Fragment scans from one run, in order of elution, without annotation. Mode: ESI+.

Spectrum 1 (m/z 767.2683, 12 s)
m=138.0547 h=38
m=168.0655 h=34
m=186.0752 h=28
m=204.0866 h=100
m=205.0886 h=8
m=263.0659 h=5
m=305.0713 h=7
m=366.1387 h=33
m=367.1421 h=6
m=388.1084 h=26
m=389.1125 h=10
m=390.1076 h=5
m=406.1185 h=13
m=407.1177 h=5
m=448.1296 h=8
m=466.1373 h=7
m=478.1345 h=6
m=483.1026 h=5
m=512.1971 h=10
m=520.1505 h=5
m=548.1800 h=8
m=550.1625 h=8
m=594.1895 h=6
m=610.1846 h=28
m=611.1863 h=9
m=612.1812 h=5
m=621.2126 h=20
m=621.7123 h=14
m=622.2096 h=5
m=622.7145 h=5
m=694.2360 h=21
m=694.7370 h=10
m=695.2415 h=9
m=756.2418 h=21
m=757.2419 h=8
m=758.2493 h=6

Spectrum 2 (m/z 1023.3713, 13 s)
m=138.0551 h=10
m=139.0576 h=3
m=168.0650 h=13
m=186.0742 h=7
m=204.0874 h=28
m=205.0883 h=4
m=305.0753 h=5
m=350.1473 h=2
m=362.0991 h=3
m=365.1003 h=3
m=366.1358 h=13
m=381.0782 h=5
m=383.0952 h=2
m=388.1090 h=4
m=439.1468 h=31
m=440.1476 h=4
m=508.1523 h=6
m=508.6542 h=5
m=511.1630 h=5
m=511.6735 h=100
m=512.1783 h=44
m=512.6736 h=26
m=513.1807 h=7
m=520.1599 h=2
m=550.1676 h=2
m=609.7052 h=2
m=610.1999 h=3
m=629.6992 h=3
m=658.2451 h=4
m=682.7247 h=13
m=683.2354 h=10
m=683.7288 h=5
m=730.2363 h=4
m=756.2440 h=5
m=876.2979 h=2
m=1021.3286 h=3

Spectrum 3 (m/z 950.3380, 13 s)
m=138.0556 h=5
m=168.0665 h=8
m=186.0796 h=5
m=204.0851 h=17
m=245.0548 h=5
m=265.0625 h=3
m=272.0659 h=3
m=305.0731 h=18
m=306.0759 h=4
m=362.0960 h=25
m=364.0952 h=3
m=365.0963 h=12
m=366.1355 h=24
m=367.1358 h=5
m=378.1060 h=3
m=381.0831 h=4
m=383.0978 h=4
m=426.1131 h=3
m=435.1266 h=100
m=436.1304 h=13
m=438.1218 h=4
m=439.1451 h=35
m=440.1420 h=7
m=440.6568 h=3
m=512.1982 h=20
m=527.1328 h=5
m=528.1461 h=3
m=536.6748 h=5
m=587.1735 h=3
m=606.1880 h=9
m=606.6866 h=6
m=607.1870 h=3
m=609.7064 h=28
m=610.2040 h=16
m=610.6968 h=10
m=611.2217 h=3

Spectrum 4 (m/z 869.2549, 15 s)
m=273.0844 h=1
m=345.1031 h=2
m=346.1026 h=1
m=354.1087 h=19
m=355.1103 h=6
m=381.0799 h=10
m=525.1678 h=2
m=525.6652 h=1
m=527.1376 h=100
m=528.1411 h=18
m=529.1389 h=9
m=530.1376 h=1

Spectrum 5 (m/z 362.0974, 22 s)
m=91.0409 h=16
m=97.0310 h=23
m=110.0125 h=14
m=115.0373 h=14
m=127.0392 h=29
m=129.0197 h=11
m=138.0259 h=9
m=140.0242 h=8
m=145.0486 h=26
m=152.0249 h=12
m=155.0275 h=18
m=158.9997 h=13
m=161.0296 h=24
m=163.0626 h=15
m=170.0328 h=10
m=170.9975 h=10
m=177.0092 h=14
m=179.0240 h=11
m=182.0320 h=56
m=189.0092 h=15
m=191.0382 h=100
m=200.0431 h=59
m=201.0078 h=42
m=203.0530 h=10
m=207.0189 h=13
m=219.0198 h=26
m=231.0150 h=14
m=237.0273 h=20
m=243.0137 h=9
m=249.0281 h=10
m=261.0276 h=54
m=279.0377 h=88
m=297.0457 h=9
m=305.0800 h=18
m=321.0473 h=20
m=347.0949 h=10

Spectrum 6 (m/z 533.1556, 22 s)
m=127.0379 h=3
m=131.0247 h=1
m=146.0224 h=2
m=173.0305 h=2
m=182.0323 h=8
m=191.0391 h=35
m=192.0409 h=6
m=200.0446 h=20
m=209.0499 h=3
m=213.0177 h=1
m=237.0319 h=2
m=242.0563 h=4
m=251.0629 h=3
m=254.0582 h=3
m=261.0277 h=5
m=263.0603 h=22
m=264.0609 h=1
m=272.0651 h=40
m=279.0398 h=14
m=281.0712 h=16
m=282.0750 h=3
m=303.0404 h=1
m=321.0476 h=10
m=322.0578 h=2
m=323.0830 h=3
m=332.0869 h=5
m=333.0443 h=2
m=344.0864 h=13
m=353.0924 h=41
m=354.0907 h=3
m=362.0961 h=100
m=363.0535 h=2
m=363.0996 h=5
m=364.0947 h=2
m=381.0762 h=3
m=405.0710 h=2

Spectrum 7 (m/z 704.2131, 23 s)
m=145.0503 h=4
m=163.0604 h=12
m=204.0864 h=1
m=272.0648 h=2
m=281.0708 h=2
m=325.1134 h=5
m=343.1232 h=1
m=353.0913 h=4
m=362.0963 h=27
m=363.0999 h=2
m=365.1055 h=100
m=366.1084 h=6

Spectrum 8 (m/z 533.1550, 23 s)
m=97.0331 h=2
m=155.0247 h=2
m=170.0351 h=3
m=173.0275 h=2
m=182.0336 h=20
m=191.0389 h=50
m=200.0431 h=26
m=202.0404 h=3
m=207.0206 h=3
m=209.0441 h=5
m=227.0519 h=2
m=242.0550 h=4
m=251.0621 h=4
m=254.0535 h=5
m=261.0280 h=14
m=263.0583 h=23
m=264.0674 h=3
m=272.0646 h=45
m=273.0672 h=5
m=274.0598 h=2
m=279.0392 h=17
m=281.0712 h=20
m=283.0656 h=2
m=303.0380 h=3
m=314.0680 h=2
m=321.0500 h=20
m=323.0845 h=3
m=332.0904 h=4
m=333.0466 h=3
m=344.0891 h=7
m=353.0905 h=41
m=354.0995 h=3
m=362.0960 h=100
m=363.0611 h=5
m=363.0996 h=6
m=381.0694 h=4

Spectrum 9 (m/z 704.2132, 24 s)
m=145.0496 h=4
m=163.0597 h=13
m=204.0872 h=1
m=272.0647 h=3
m=281.0703 h=2
m=325.1112 h=5
m=343.1241 h=1
m=353.0910 h=4
m=362.0964 h=26
m=363.1010 h=2
m=365.1054 h=100
m=366.1102 h=6

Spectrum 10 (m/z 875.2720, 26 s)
m=204.0849 h=1
m=272.0647 h=2
m=353.0933 h=4
m=362.0966 h=100
m=363.1010 h=7
m=364.0902 h=4
m=529.1451 h=1
m=533.1491 h=11
m=533.6602 h=6
m=534.1556 h=2

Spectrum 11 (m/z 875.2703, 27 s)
m=272.0704 h=1
m=281.0721 h=1
m=353.0930 h=3
m=362.0970 h=100
m=363.0993 h=8
m=364.0944 h=2
m=533.1541 h=13
m=533.6551 h=6
m=534.1595 h=1
m=534.6509 h=1

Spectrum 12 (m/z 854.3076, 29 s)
m=126.0554 h=2
m=138.0559 h=10
m=166.0865 h=5
m=167.0894 h=2
m=168.0652 h=11
m=169.0650 h=1
m=186.0773 h=12
m=204.0868 h=65
m=205.0872 h=5
m=310.1223 h=1
m=365.1060 h=17
m=366.1383 h=24
m=367.1156 h=2
m=367.1417 h=3
m=370.0901 h=1
m=435.1257 h=3
m=509.1554 h=1
m=511.1642 h=100
m=511.2986 h=2
m=512.1700 h=26
m=513.1955 h=6
m=514.1703 h=1

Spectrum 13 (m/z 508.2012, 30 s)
m=91.0548 h=1
m=93.0683 h=2
m=97.0282 h=1
m=103.0559 h=4
m=111.0440 h=1
m=120.0807 h=100
m=121.0849 h=7
m=127.0384 h=3
m=131.0501 h=6
m=138.0569 h=3
m=145.0510 h=3
m=147.0622 h=1
m=149.0596 h=7
m=150.0639 h=3
m=163.0589 h=2
m=166.0861 h=68
m=167.0873 h=5
m=168.0655 h=4
m=182.0293 h=1
m=191.0344 h=1
m=203.0548 h=1
m=264.0745 h=4
m=272.0862 h=1
m=279.0424 h=1
m=281.0374 h=1
m=281.0674 h=1
m=321.0547 h=1
m=337.0982 h=2
m=353.0920 h=3
m=365.1048 h=13

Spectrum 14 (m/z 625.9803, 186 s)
m=160.9914 h=3
m=203.9659 h=3
m=233.9709 h=3
m=246.9426 h=3
m=247.9323 h=4
m=275.1752 h=3
m=290.9239 h=5
m=291.9388 h=5
m=331.9557 h=7
m=352.9663 h=3
m=362.9773 h=3
m=375.0282 h=3
m=393.9716 h=4
m=411.8974 h=4
m=413.9883 h=3
m=414.9761 h=5
m=416.9696 h=2
m=439.9105 h=3
m=444.7658 h=3
m=449.8124 h=2
m=451.0561 h=3
m=455.0013 h=4
m=456.9916 h=3
m=458.9805 h=3
m=460.3839 h=3
m=478.9928 h=5
m=497.0989 h=3
m=508.5049 h=2
m=530.2362 h=4
m=539.9993 h=3
m=541.0125 h=15
m=542.0178 h=5
m=559.0142 h=6
m=622.0277 h=20
m=623.0344 h=100
m=624.0359 h=22

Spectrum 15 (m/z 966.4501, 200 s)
m=187.1426 h=20
m=203.1013 h=20
m=213.0871 h=77
m=215.1404 h=21
m=217.0798 h=18
m=231.0994 h=51
m=243.1382 h=32
m=266.1560 h=16
m=308.1638 h=25
m=310.1779 h=67
m=312.1586 h=35
m=326.1709 h=80
m=327.1791 h=18
m=330.1664 h=28
m=344.1849 h=45
m=346.1270 h=17
m=439.2144 h=36
m=455.2161 h=28
m=473.2243 h=24
m=508.2784 h=22
m=524.2341 h=23
m=540.2635 h=74
m=541.2612 h=24
m=542.2509 h=55
m=543.2609 h=25
m=560.2634 h=33
m=637.3242 h=22
m=655.3326 h=30
m=673.3398 h=25
m=724.3473 h=19
m=740.3771 h=23
m=742.3544 h=16
m=760.3683 h=16
m=948.9331 h=17
m=957.4371 h=19
m=966.4539 h=100

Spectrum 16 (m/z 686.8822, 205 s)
m=110.0731 h=12
m=119.0816 h=68
m=178.0513 h=22
m=183.1504 h=60
m=195.0774 h=25
m=202.1209 h=21
m=211.1450 h=43
m=213.0877 h=16
m=230.1139 h=100
m=252.1092 h=36
m=265.1294 h=14
m=282.1813 h=24
m=334.1833 h=11
m=350.9503 h=12
m=351.1783 h=16
m=365.2083 h=44
m=379.1787 h=11
m=405.2230 h=15
m=413.7225 h=11
m=415.2440 h=16
m=420.2386 h=12
m=448.2320 h=20
m=450.3052 h=15
m=456.2731 h=20
m=456.7801 h=14
m=470.7700 h=13
m=476.2355 h=12
m=478.2975 h=10
m=519.2620 h=14
m=572.3281 h=62
m=572.8378 h=16
m=573.3336 h=14
m=587.3660 h=11
m=588.3785 h=12
m=616.3717 h=13
m=686.8757 h=12

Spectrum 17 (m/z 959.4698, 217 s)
m=86.0967 h=3
m=183.1501 h=21
m=189.1248 h=3
m=190.1239 h=2
m=211.1442 h=20
m=286.1755 h=100
m=287.1762 h=22
m=288.1897 h=3
m=308.6720 h=2
m=385.2435 h=9
m=386.2504 h=3
m=401.2382 h=3
m=672.3120 h=3
m=686.3939 h=2
m=728.3981 h=3
m=729.3734 h=2
m=777.2983 h=3
m=787.8638 h=4
m=788.1080 h=2
m=817.6302 h=2
m=820.1077 h=2
m=858.4044 h=5
m=858.9034 h=4
m=859.1359 h=3
m=859.4048 h=4
m=912.4195 h=3

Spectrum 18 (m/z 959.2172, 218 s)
m=183.1494 h=24
m=187.0742 h=3
m=189.1233 h=6
m=190.1262 h=3
m=211.1439 h=13
m=240.0947 h=4
m=252.1458 h=3
m=286.1757 h=100
m=287.1788 h=17
m=385.2461 h=3
m=386.2510 h=3
m=428.7274 h=3
m=524.5466 h=3
m=573.8118 h=3
m=608.7972 h=3
m=715.6586 h=3
m=759.0243 h=3
m=779.3395 h=4
m=786.5605 h=3
m=787.8946 h=6
m=852.9047 h=3
m=858.4233 h=6
m=858.9155 h=4
m=862.1833 h=3
m=863.1454 h=3
m=888.4264 h=3
m=914.4446 h=3

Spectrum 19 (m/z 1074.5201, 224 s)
m=85.0182 h=4
m=133.0600 h=9
m=171.0746 h=4
m=183.1467 h=12
m=189.1256 h=12
m=197.1271 h=5
m=211.1467 h=10
m=243.0490 h=3
m=244.0891 h=6
m=286.1753 h=100
m=287.1789 h=14
m=385.2416 h=7
m=494.5277 h=4
m=644.0063 h=3
m=658.2784 h=3
m=754.3731 h=3
m=759.6949 h=3
m=768.9969 h=4
m=775.0076 h=3
m=803.3956 h=3
m=843.8249 h=3
m=846.0521 h=5
m=846.7342 h=3
m=890.4066 h=4
m=896.4299 h=4
m=897.0851 h=4
m=946.0813 h=3
m=946.7763 h=4
m=958.4464 h=3
m=978.7977 h=5
m=979.1235 h=5
m=980.1183 h=4
m=996.4027 h=3
m=1011.4607 h=5
m=1027.5563 h=3
m=1045.2889 h=3

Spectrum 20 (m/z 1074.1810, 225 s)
m=183.1469 h=13
m=211.1483 h=12
m=217.0773 h=5
m=252.1409 h=5
m=255.1345 h=5
m=286.1763 h=100
m=287.1786 h=25
m=302.1904 h=5
m=380.9834 h=6
m=385.2519 h=13
m=514.2854 h=5
m=599.3779 h=5
m=686.4021 h=6
m=706.9470 h=5
m=768.8060 h=6
m=775.0016 h=6
m=785.4934 h=5
m=845.7121 h=8
m=846.5620 h=7
m=878.6841 h=5
m=878.8817 h=5
m=883.4061 h=6
m=896.2733 h=5
m=898.4514 h=5
m=902.0552 h=5
m=902.3872 h=5
m=902.7572 h=5
m=904.3699 h=6
m=904.8929 h=5
m=939.7634 h=5
m=970.4673 h=5
m=978.7559 h=8
m=979.1125 h=8
m=979.4602 h=12
m=980.1033 h=7
m=1011.4797 h=5

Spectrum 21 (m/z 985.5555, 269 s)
m=143.1182 h=39
m=169.1320 h=42
m=183.1461 h=29
m=197.1279 h=58
m=211.1424 h=44
m=230.1131 h=24
m=252.1117 h=28
m=268.1650 h=49
m=280.1641 h=100
m=282.1793 h=34
m=298.1760 h=54
m=325.1895 h=66
m=372.1531 h=23
m=396.2181 h=56
m=413.7328 h=43
m=426.2324 h=44
m=448.2317 h=23
m=462.2453 h=28
m=464.2255 h=23
m=470.2825 h=40
m=485.2411 h=42
m=509.3091 h=55
m=519.2604 h=24
m=522.7939 h=66
m=523.2990 h=38
m=523.7967 h=33
m=566.3300 h=24
m=567.2894 h=38
m=578.2658 h=37
m=615.3679 h=24
m=622.3911 h=41
m=735.4659 h=26
m=763.4158 h=58
m=764.4173 h=23
m=834.4592 h=27
m=835.4609 h=24

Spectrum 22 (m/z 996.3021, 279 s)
m=129.1024 h=20
m=136.0754 h=35
m=169.0992 h=26
m=183.1480 h=65
m=198.1243 h=40
m=211.1451 h=59
m=217.1378 h=31
m=226.1195 h=100
m=227.1051 h=23
m=245.1296 h=43
m=261.1210 h=22
m=268.1623 h=53
m=269.1685 h=20
m=282.1817 h=23
m=318.1423 h=25
m=324.2270 h=23
m=340.1624 h=52
m=344.2030 h=25
m=367.2351 h=39
m=410.2384 h=77
m=411.2411 h=24
m=437.2182 h=20
m=453.2449 h=43
m=465.2188 h=28
m=473.2391 h=44
m=480.3135 h=21
m=516.2692 h=18
m=566.3275 h=29
m=578.2974 h=34
m=636.2972 h=22
m=677.4014 h=22
m=692.3680 h=20
m=692.6995 h=23
m=776.4620 h=24
m=924.9882 h=33
m=925.4987 h=24

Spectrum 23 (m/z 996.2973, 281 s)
m=120.0777 h=21
m=136.0748 h=37
m=169.0967 h=35
m=169.1322 h=20
m=183.1486 h=98
m=198.1212 h=35
m=211.1442 h=81
m=217.1325 h=21
m=226.1182 h=100
m=227.1036 h=29
m=233.1304 h=41
m=245.1274 h=30
m=268.1674 h=42
m=282.1801 h=29
m=318.1440 h=32
m=339.2352 h=16
m=340.1827 h=31
m=344.1972 h=24
m=367.2298 h=26
m=410.2371 h=43
m=425.2485 h=17
m=453.2442 h=33
m=465.2060 h=18
m=473.2401 h=42
m=480.3159 h=26
m=523.3262 h=18
m=566.3344 h=48
m=578.2999 h=31
m=620.8360 h=25
m=692.0291 h=31
m=712.4036 h=17
m=776.4637 h=30
m=889.5475 h=18
m=890.5477 h=17
m=924.9915 h=32
m=925.4852 h=20

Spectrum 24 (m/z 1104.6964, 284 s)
m=115.0867 h=16
m=136.0744 h=23
m=169.0965 h=24
m=183.1479 h=34
m=198.1216 h=16
m=211.1436 h=55
m=217.1324 h=24
m=226.1192 h=100
m=233.1279 h=14
m=245.1284 h=23
m=261.1261 h=14
m=268.1651 h=30
m=282.1821 h=22
m=318.1428 h=27
m=324.2291 h=16
m=340.1608 h=30
m=344.1996 h=17
m=367.2331 h=25
m=410.2375 h=39
m=436.2591 h=15
m=437.2158 h=18
m=453.2485 h=21
m=465.2147 h=16
m=473.2414 h=38
m=480.3178 h=30
m=566.3267 h=26
m=578.2982 h=28
m=776.4716 h=19
m=889.5483 h=21
m=973.4952 h=24
m=973.9976 h=36
m=1071.5625 h=41
m=1072.0540 h=45
m=1072.5625 h=32
m=1073.0538 h=13
m=1088.5204 h=14

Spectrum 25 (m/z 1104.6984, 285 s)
m=169.0961 h=37
m=183.1513 h=53
m=197.1276 h=17
m=198.1217 h=25
m=211.1443 h=70
m=217.1308 h=21
m=226.1175 h=100
m=240.1708 h=18
m=245.1270 h=35
m=268.1660 h=45
m=299.2114 h=21
m=318.1461 h=20
m=324.2276 h=22
m=340.1599 h=42
m=367.2330 h=32
m=408.1896 h=16
m=410.2411 h=65
m=436.2468 h=17
m=437.2197 h=29
m=453.2452 h=40
m=473.2414 h=31
m=474.2440 h=23
m=480.3189 h=27
m=566.3262 h=47
m=578.2982 h=22
m=675.3543 h=17
m=715.3704 h=18
m=776.4717 h=26
m=861.4363 h=18
m=889.5410 h=29
m=973.4996 h=38
m=973.9984 h=25
m=974.5004 h=19
m=1071.5635 h=42
m=1072.0522 h=51
m=1072.5581 h=28

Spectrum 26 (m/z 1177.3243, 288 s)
m=115.0878 h=20
m=169.0967 h=26
m=183.1504 h=50
m=198.1266 h=26
m=211.1442 h=77
m=217.1318 h=34
m=226.1193 h=100
m=227.1225 h=27
m=233.1301 h=32
m=245.1300 h=20
m=261.1263 h=20
m=268.1668 h=51
m=282.1822 h=19
m=318.1453 h=42
m=324.2272 h=29
m=340.1593 h=43
m=344.1996 h=32
m=367.2344 h=47
m=410.2408 h=53
m=411.2459 h=23
m=437.2196 h=28
m=445.2445 h=22
m=453.2475 h=33
m=465.2108 h=41
m=473.2396 h=41
m=480.3176 h=39
m=566.3369 h=27
m=578.3002 h=40
m=776.4630 h=22
m=889.5476 h=28
m=890.0696 h=20
m=973.4990 h=21
m=974.0040 h=19
m=1071.5614 h=44
m=1072.0636 h=63
m=1072.5680 h=29

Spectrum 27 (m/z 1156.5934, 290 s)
m=136.0745 h=24
m=169.0972 h=26
m=169.1326 h=15
m=183.1483 h=43
m=184.1530 h=13
m=185.0909 h=17
m=198.1254 h=22
m=211.1433 h=48
m=217.1365 h=14
m=226.1180 h=100
m=226.1552 h=13
m=227.1263 h=12
m=233.1281 h=16
m=244.1672 h=26
m=245.1294 h=27
m=261.1230 h=14
m=268.1657 h=21
m=282.1820 h=26
m=318.1445 h=19
m=324.2269 h=24
m=340.1597 h=49
m=344.2004 h=16
m=367.2338 h=18
m=410.2405 h=24
m=436.2604 h=19
m=453.2462 h=21
m=473.2368 h=25
m=474.2417 h=12
m=549.3350 h=13
m=566.3281 h=15
m=584.3092 h=19
m=584.8084 h=12
m=636.2981 h=12
m=677.3951 h=15
m=788.4313 h=13
m=889.5466 h=14

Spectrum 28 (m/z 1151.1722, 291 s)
m=169.0958 h=43
m=169.1336 h=32
m=183.1507 h=74
m=198.1252 h=26
m=211.1448 h=83
m=217.1353 h=29
m=226.1196 h=100
m=227.1262 h=25
m=233.1268 h=26
m=244.1637 h=54
m=245.1294 h=43
m=261.1247 h=31
m=268.1672 h=61
m=282.1811 h=36
m=318.1471 h=30
m=340.1613 h=75
m=344.2000 h=28
m=367.2343 h=53
m=410.2439 h=54
m=411.2448 h=26
m=437.2177 h=39
m=453.2422 h=63
m=465.2168 h=28
m=473.2371 h=62
m=566.3247 h=35
m=578.2979 h=32
m=584.3055 h=60
m=584.8070 h=43
m=636.2983 h=26
m=677.3902 h=32
m=682.3644 h=26
m=683.3715 h=31
m=776.4641 h=30
m=889.5448 h=43
m=942.4960 h=29
m=1143.6276 h=31

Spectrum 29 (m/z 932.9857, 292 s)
m=120.0821 h=18
m=136.0749 h=27
m=169.0958 h=18
m=183.1488 h=46
m=198.1240 h=37
m=211.1437 h=25
m=226.1192 h=100
m=227.1064 h=24
m=233.1326 h=24
m=244.1646 h=28
m=245.1269 h=15
m=268.1650 h=24
m=282.1840 h=11
m=299.2048 h=13
m=318.1435 h=26
m=324.2272 h=15
m=340.1632 h=24
m=367.2312 h=19
m=410.2439 h=28
m=411.2417 h=13
m=437.2183 h=18
m=453.2404 h=19
m=473.2391 h=32
m=550.2927 h=13
m=566.3250 h=25
m=578.2965 h=22
m=584.3043 h=20
m=584.8043 h=26
m=600.2750 h=13
m=636.3008 h=12
m=677.3961 h=12
m=699.3351 h=13
m=776.4552 h=13
m=889.5470 h=16
m=890.4010 h=12
m=924.4402 h=13

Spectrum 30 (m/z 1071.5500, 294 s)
m=136.0733 h=22
m=169.0982 h=20
m=183.1513 h=54
m=198.1219 h=17
m=211.1428 h=59
m=217.1351 h=28
m=226.1197 h=100
m=228.1716 h=14
m=233.1272 h=29
m=244.1657 h=48
m=245.1312 h=41
m=261.1215 h=15
m=268.1642 h=37
m=282.1753 h=17
m=318.1435 h=16
m=319.1443 h=15
m=324.2291 h=29
m=340.1615 h=27
m=341.1676 h=20
m=343.2429 h=17
m=344.2013 h=25
m=410.2377 h=36
m=437.2123 h=20
m=453.2567 h=16
m=461.2137 h=16
m=473.2378 h=33
m=487.2942 h=14
m=488.2844 h=16
m=578.2963 h=22
m=584.2977 h=39
m=584.8069 h=37
m=683.3771 h=15
m=699.3596 h=17
m=776.4570 h=14
m=942.4859 h=30
m=965.7738 h=14

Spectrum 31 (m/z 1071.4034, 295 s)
m=110.0743 h=14
m=115.0891 h=17
m=129.1003 h=30
m=181.0930 h=13
m=183.1482 h=49
m=198.1243 h=22
m=204.0876 h=15
m=211.1425 h=33
m=226.1171 h=100
m=227.1206 h=20
m=230.1128 h=17
m=245.1281 h=18
m=323.1718 h=30
m=327.1654 h=15
m=340.1626 h=14
m=340.1977 h=14
m=354.1769 h=18
m=408.2519 h=13
m=421.2807 h=14
m=422.2380 h=14
m=426.2377 h=15
m=436.2541 h=19
m=453.2460 h=23
m=465.2076 h=14
m=470.2461 h=20
m=507.2213 h=22
m=533.3100 h=15
m=566.3199 h=14
m=578.2982 h=14
m=598.2993 h=21
m=624.3749 h=17
m=663.4216 h=14
m=666.3521 h=13
m=785.4268 h=14
m=846.4616 h=15
m=863.4829 h=17

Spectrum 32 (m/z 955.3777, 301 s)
m=110.0720 h=9
m=115.0866 h=11
m=136.0754 h=13
m=169.1324 h=9
m=183.1491 h=44
m=197.1305 h=16
m=198.1237 h=24
m=211.1430 h=50
m=226.1181 h=100
m=226.1520 h=15
m=227.1214 h=16
m=245.1283 h=10
m=257.1254 h=12
m=261.1239 h=11
m=282.1821 h=12
m=323.1693 h=30
m=325.1871 h=9
m=327.1666 h=19
m=339.2018 h=15
m=340.1643 h=10
m=354.1769 h=14
m=408.2621 h=11
m=410.2371 h=13
m=422.2349 h=11
m=436.2493 h=12
m=452.2833 h=10
m=453.2463 h=25
m=470.2452 h=13
m=480.3174 h=10
m=507.2228 h=13
m=511.2878 h=12
m=552.3109 h=9
m=565.3126 h=11
m=598.2955 h=10
m=624.3703 h=27
m=946.5358 h=12

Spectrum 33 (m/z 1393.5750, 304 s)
m=159.0898 h=10
m=169.1363 h=10
m=198.1188 h=9
m=226.1159 h=37
m=226.1552 h=14
m=227.1105 h=10
m=244.1284 h=100
m=245.1274 h=15
m=284.1645 h=10
m=295.1780 h=10
m=309.1498 h=10
m=316.1852 h=10
m=323.1713 h=26
m=327.1667 h=14
m=408.2582 h=9
m=430.2310 h=10
m=436.2544 h=21
m=452.2776 h=9
m=470.2405 h=11
m=511.2881 h=19
m=533.3094 h=14
m=565.3351 h=9
m=606.8322 h=9
m=624.3687 h=24
m=625.4011 h=9
m=662.4348 h=10
m=806.4135 h=10
m=889.4972 h=9
m=977.0581 h=9
m=1003.6173 h=10
m=1059.6461 h=9
m=1061.6229 h=9
m=1148.6060 h=18
m=1149.6248 h=18
m=1284.4614 h=10
m=1354.4501 h=13

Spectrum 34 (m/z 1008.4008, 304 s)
m=115.0860 h=10
m=120.0798 h=7
m=129.1015 h=7
m=136.0750 h=9
m=169.1327 h=8
m=183.1484 h=38
m=197.1284 h=7
m=198.1232 h=20
m=211.1433 h=43
m=226.1185 h=100
m=226.1547 h=15
m=227.1193 h=13
m=245.1273 h=10
m=261.1212 h=9
m=268.1623 h=10
m=282.1805 h=8
m=309.1580 h=7
m=323.1717 h=14
m=325.1872 h=8
m=339.2028 h=10
m=340.1650 h=13
m=341.1790 h=10
m=342.1857 h=7
m=354.1797 h=11
m=367.2360 h=10
m=410.2413 h=10
m=436.2563 h=19
m=453.2451 h=15
m=470.2413 h=10
m=511.2863 h=12
m=566.3297 h=8
m=578.3021 h=8
m=598.3041 h=9
m=624.3671 h=11
m=697.3663 h=7
m=905.4812 h=10

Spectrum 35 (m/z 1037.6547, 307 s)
m=115.0883 h=16
m=129.1026 h=13
m=169.1331 h=18
m=183.1481 h=49
m=197.1280 h=16
m=198.1226 h=24
m=211.1456 h=59
m=226.1191 h=100
m=227.0986 h=14
m=227.1211 h=18
m=245.1297 h=23
m=257.1283 h=14
m=260.1029 h=17
m=261.1201 h=14
m=268.1654 h=24
m=323.1721 h=25
m=327.1640 h=14
m=339.2029 h=28
m=340.1601 h=35
m=344.1945 h=13
m=354.1756 h=17
m=367.2333 h=18
m=410.2418 h=13
m=436.2553 h=50
m=437.2555 h=13
m=440.2533 h=15
m=448.2316 h=14
m=452.2876 h=19
m=453.2436 h=13
m=470.2383 h=12
m=473.2395 h=21
m=511.2809 h=16
m=566.3289 h=13
m=598.3035 h=17
m=624.3655 h=20
m=889.5463 h=13

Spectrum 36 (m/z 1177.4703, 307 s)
m=115.0895 h=10
m=136.0742 h=16
m=183.1493 h=39
m=198.1229 h=25
m=199.1088 h=12
m=205.1180 h=10
m=211.1455 h=34
m=212.1446 h=12
m=226.1192 h=100
m=226.1527 h=11
m=257.1282 h=13
m=323.1699 h=22
m=339.2031 h=11
m=340.1550 h=11
m=341.1828 h=33
m=342.1853 h=16
m=354.1748 h=13
m=388.1628 h=12
m=436.2523 h=35
m=437.2648 h=17
m=473.2353 h=14
m=507.2260 h=11
m=511.2806 h=13
m=533.3084 h=12
m=578.3004 h=11
m=598.3001 h=22
m=599.3030 h=11
m=624.3708 h=18
m=640.3815 h=11
m=697.3678 h=12
m=788.4103 h=10
m=887.4769 h=17
m=905.4949 h=12
m=946.5443 h=11
m=1059.6075 h=11
m=1143.6439 h=19

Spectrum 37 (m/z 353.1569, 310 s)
m=124.9947 h=4
m=141.0692 h=3
m=150.0676 h=4
m=165.8982 h=3
m=167.0313 h=7
m=173.0086 h=3
m=175.0816 h=3
m=191.0601 h=3
m=198.0867 h=2
m=228.9474 h=2
m=237.1050 h=10
m=237.9520 h=4
m=242.9205 h=3
m=275.0515 h=4
m=275.9493 h=3
m=288.9817 h=2
m=313.1876 h=3
m=353.1559 h=100

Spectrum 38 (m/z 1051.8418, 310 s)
m=115.0867 h=31
m=155.1193 h=28
m=169.0957 h=19
m=169.1350 h=35
m=183.1096 h=23
m=183.1513 h=48
m=197.1273 h=37
m=198.1227 h=20
m=203.1230 h=49
m=211.1434 h=70
m=217.1341 h=17
m=226.1188 h=100
m=226.1518 h=18
m=228.1333 h=29
m=233.1258 h=18
m=242.1510 h=17
m=245.1292 h=17
m=310.2101 h=27
m=323.1690 h=59
m=327.1637 h=27
m=339.2106 h=35
m=354.1736 h=39
m=365.2018 h=20
m=422.2435 h=19
m=426.2315 h=21
m=436.2505 h=36
m=453.2460 h=26
m=507.2194 h=20
m=511.2865 h=35
m=566.3361 h=21
m=572.3223 h=21
m=598.2991 h=26
m=624.3726 h=41
m=697.3725 h=27
m=889.5309 h=18
m=905.4779 h=17

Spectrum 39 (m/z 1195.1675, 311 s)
m=169.1346 h=18
m=183.1491 h=38
m=185.0905 h=17
m=197.1281 h=17
m=198.1237 h=23
m=211.1452 h=40
m=226.1188 h=100
m=226.1559 h=17
m=268.1293 h=66
m=286.1395 h=73
m=309.1575 h=14
m=323.1720 h=33
m=327.1668 h=26
m=339.2010 h=22
m=354.1787 h=23
m=371.2282 h=26
m=381.2133 h=49
m=382.2144 h=15
m=399.2252 h=56
m=408.2583 h=22
m=436.2574 h=57
m=437.2595 h=17
m=507.2224 h=24
m=511.2865 h=35
m=598.3049 h=31
m=624.3734 h=33
m=625.3724 h=18
m=663.4139 h=15
m=697.3697 h=14
m=729.4062 h=15
m=862.4778 h=17
m=1059.6149 h=27
m=1060.5969 h=26
m=1060.9259 h=14
m=1143.6510 h=40
m=1144.6497 h=18

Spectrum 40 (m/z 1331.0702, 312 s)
m=183.1502 h=32
m=198.1237 h=29
m=211.1428 h=48
m=226.1201 h=100
m=261.1260 h=19
m=268.1315 h=66
m=286.1413 h=42
m=286.1766 h=17
m=309.1573 h=20
m=323.1718 h=45
m=327.1669 h=21
m=353.2209 h=22
m=356.1968 h=27
m=371.2288 h=36
m=381.2136 h=38
m=388.1599 h=29
m=399.2244 h=78
m=408.2587 h=20
m=436.2547 h=84
m=437.2584 h=22
m=453.2455 h=17
m=470.2475 h=27
m=507.2213 h=29
m=511.2843 h=40
m=572.8354 h=18
m=598.2997 h=23
m=606.3611 h=22
m=624.3716 h=35
m=625.3729 h=21
m=697.3693 h=19
m=721.4319 h=19
m=905.4858 h=19
m=1059.6223 h=23
m=1060.5822 h=24
m=1143.6432 h=30
m=1144.6687 h=20

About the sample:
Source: Homo sapiens
Acquired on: maXis
Run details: clinical group: healthy; material: breast milk; method: positive ESI, C18 RP-UPLC, maXis Impact, 5 uL injection; extract: methanol-water (4:1)
